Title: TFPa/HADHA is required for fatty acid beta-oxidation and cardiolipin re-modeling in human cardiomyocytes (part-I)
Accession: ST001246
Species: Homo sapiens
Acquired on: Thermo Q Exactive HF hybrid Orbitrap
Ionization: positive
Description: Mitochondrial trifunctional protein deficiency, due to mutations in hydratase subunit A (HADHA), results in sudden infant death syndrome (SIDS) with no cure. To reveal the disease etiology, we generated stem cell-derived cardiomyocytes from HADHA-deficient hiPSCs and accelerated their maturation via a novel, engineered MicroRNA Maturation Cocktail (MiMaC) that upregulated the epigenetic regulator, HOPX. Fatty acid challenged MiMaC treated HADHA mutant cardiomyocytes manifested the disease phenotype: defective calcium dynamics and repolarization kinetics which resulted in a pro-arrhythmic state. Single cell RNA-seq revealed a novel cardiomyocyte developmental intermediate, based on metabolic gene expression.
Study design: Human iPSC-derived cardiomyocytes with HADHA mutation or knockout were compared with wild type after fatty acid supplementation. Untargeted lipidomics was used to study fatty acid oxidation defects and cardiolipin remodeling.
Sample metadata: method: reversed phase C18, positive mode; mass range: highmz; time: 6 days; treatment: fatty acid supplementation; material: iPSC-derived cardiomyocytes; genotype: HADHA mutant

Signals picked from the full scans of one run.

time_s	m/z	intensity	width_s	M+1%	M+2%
729	1291.209	4.8e4	2	73	33
729	1333.269	4.7e4	2	-	-
729	1347.286	3.7e4	2	97	61
729	1384.059	3.6e4	2	109	105
729	1264.365	3.5e4	2	-	-
729	1207.144	4.1e4	3	39	15
730	1205.143	9.5e4	3	-	-
730	1206.144	7.8e4	3	-	-
730	1201.105	3.9e4	2	100	-
731	1351.874	3.6e4	1	97	-
731	1219.155	1.2e5	4	86	-
731	1227.120	5.1e4	4	79	-
731	1253.137	4.5e4	4	77	-
732	1335.190	3.5e4	1	-	-
732	1221.160	4.9e4	4	-	-
732	1329.237	3.1e5	2	108	-
732	1345.230	1.1e5	2	116	61
732	1234.170	1.4e5	2	-	-
732	1499.407	5.2e4	2	115	109
732	1303.244	4.5e4	2	91	39
732	1499.907	4.3e4	2	138	-
733	1387.313	6.6e4	2	-	-
733	1537.917	5.1e4	1	141	-
733	1538.921	4.9e4	1	44	-
733	1277.095	4.8e4	9	53	-
733	1539.413	4.4e4	1	36	-
733	1314.224	3.7e5	2	101	49
733	1233.168	1.9e5	2	-	-
733	1401.327	1.5e5	2	113	55
733	1352.177	1.4e5	2	118	56
733	1359.271	1.2e5	2	75	35
733	1452.120	1.1e5	2	121	-
733	1388.316	1.0e5	2	48	18
733	1415.341	1.0e5	2	118	79
733	1421.178	1.0e5	2	86	50
733	1510.077	8.9e4	2	121	-
733	1358.262	7.7e4	2	-	-
733	1235.175	7.7e4	2	-	-
733	1391.182	7.5e4	12	-	-
733	1479.141	7.2e4	2	118	75
733	1570.036	6.7e4	2	98	79
733	1373.289	6.0e4	2	84	63
733	1203.114	5.9e4	2	77	-
733	1332.103	5.4e4	2	223	-
733	1332.011	4.8e4	1	-	-
733	1229.138	4.8e4	2	75	43
733	1628.000	4.7e4	2	87	56
733	1573.438	4.6e4	1	-	-
733	1333.103	4.4e4	1	156	-
733	1318.264	4.2e4	2	43	-
733	1332.496	3.8e4	2	54	-
733	1538.100	3.8e4	2	192	-
733	1539.093	3.7e4	2	98	49
733	1597.064	3.6e4	1	64	53
733	1349.133	3.6e4	12	-	-
733	1404.192	3.5e4	2	79	55
734	1247.183	1.7e5	2	90	45
734	1309.177	6.2e4	2	85	43
734	1339.013	4.9e4	10	121	90
734	1648.451	4.6e4	2	88	77
734	1648.950	4.4e4	2	75	52
735	1261.199	1.2e5	3	86	-
736	1397.299	2.3e5	2	110	-
736	1413.297	7.9e4	2	114	62
736	1461.217	4.4e4	9	-	-
736	1462.225	4.1e5	2	113	83
736	1382.287	2.3e5	1	107	56
736	1275.213	1.4e5	2	81	42
736	1521.185	1.4e5	2	112	80
736	1389.177	9.5e4	14	113	-
736	1483.407	9.3e4	2	115	68
736	1427.330	8.8e4	2	72	43
736	1275.091	7.1e4	9	107	-
736	1399.111	7.0e4	2	111	58
736	1399.518	7.0e4	2	-	-
736	1578.144	6.4e4	2	136	-
736	1638.105	6.1e4	2	65	67
736	1347.131	5.4e4	9	110	-
736	1503.264	5.1e4	14	117	-
736	1426.324	5.0e4	2	-	-
736	1392.183	4.8e4	12	41	27
736	1547.203	4.5e4	2	95	88
736	1359.314	3.4e4	1	78	48
736	1329.235	1.2e5	2	106	-
736	1470.393	1.1e5	2	68	35
736	1520.185	8.4e4	2	-	-
736	1420.243	8.1e4	2	125	82
736	1489.246	6.2e4	2	109	69
736	1455.374	4.6e4	2	119	94
737	1401.521	4.1e4	2	-	-
737	1289.229	8.3e4	2	94	46
737	1505.267	4.3e4	14	-	-
738	1303.246	5.9e4	2	96	42
738	1465.361	5.5e4	2	113	-
738	1227.064	4.0e4	2	89	39
738	1373.256	5.7e4	2	108	61
739	1472.323	1.7e5	1	123	76
739	1530.290	7.2e4	1	120	99
739	1317.262	6.0e4	2	89	42
739	1450.350	3.4e4	1	101	69
